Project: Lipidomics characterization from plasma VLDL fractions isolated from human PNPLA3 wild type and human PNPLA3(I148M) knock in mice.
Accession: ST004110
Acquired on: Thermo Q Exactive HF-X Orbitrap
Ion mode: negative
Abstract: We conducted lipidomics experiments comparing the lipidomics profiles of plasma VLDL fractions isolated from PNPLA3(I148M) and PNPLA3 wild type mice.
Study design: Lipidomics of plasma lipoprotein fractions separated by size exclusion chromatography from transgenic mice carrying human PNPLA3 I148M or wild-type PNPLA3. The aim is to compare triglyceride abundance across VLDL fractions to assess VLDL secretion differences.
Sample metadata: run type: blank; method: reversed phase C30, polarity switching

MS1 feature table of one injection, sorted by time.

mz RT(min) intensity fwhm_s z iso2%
224.895 25.79 1.1e5 24 - -
638.834 25.79 1.1e5 4 - -
508.876 25.79 7.8e4 42 - -
325.956 25.79 5.3e4 27 - -
612.835 25.79 5.1e4 36 - -
482.877 25.79 4.7e4 38 - -
301.525 25.79 4.6e4 44 - -
393.943 25.79 3.7e4 12 - -
576.864 25.82 4.9e4 48 - -
316.888 25.82 3.4e4 9 - -
390.871 25.83 1.4e5 4 - -
365.884 25.83 6.4e4 23 - -
237.931 25.83 6.3e4 7 - -
272.899 25.83 6.2e4 49 - -
259.936 25.83 5.8e4 6 - -
239.903 25.83 5.2e4 8 - -
262.989 25.83 4.1e4 15 - -
745.611 25.85 6.0e4 11 - -
502.860 25.86 7.1e4 18 - -
249.964 25.88 6.3e4 62 - -
217.112 25.88 3.4e4 8 - -
248.997 25.89 7.9e4 4 - -
550.864 25.89 3.4e4 12 - -
249.116 25.89 3.2e4 9 - -
335.892 25.91 3.1e4 8 - -
297.985 25.91 2.9e4 7 - -
300.082 25.91 2.9e4 14 - -
349.875 25.91 2.8e4 9 - -
544.848 25.92 5.1e4 32 - -
249.002 25.94 1.0e5 17 - -
251.040 25.94 3.1e4 11 - -
746.614 25.94 3.1e4 9 - -
330.112 25.94 3.0e4 10 - -
253.145 25.95 4.0e4 11 - -
237.076 25.95 3.5e4 22 - -
267.068 25.95 3.2e4 5 - -
316.948 25.95 2.7e4 8 - -
225.897 25.97 2.6e4 7 - -
247.796 25.98 3.7e4 15 - -
248.730 25.98 3.4e4 17 - -
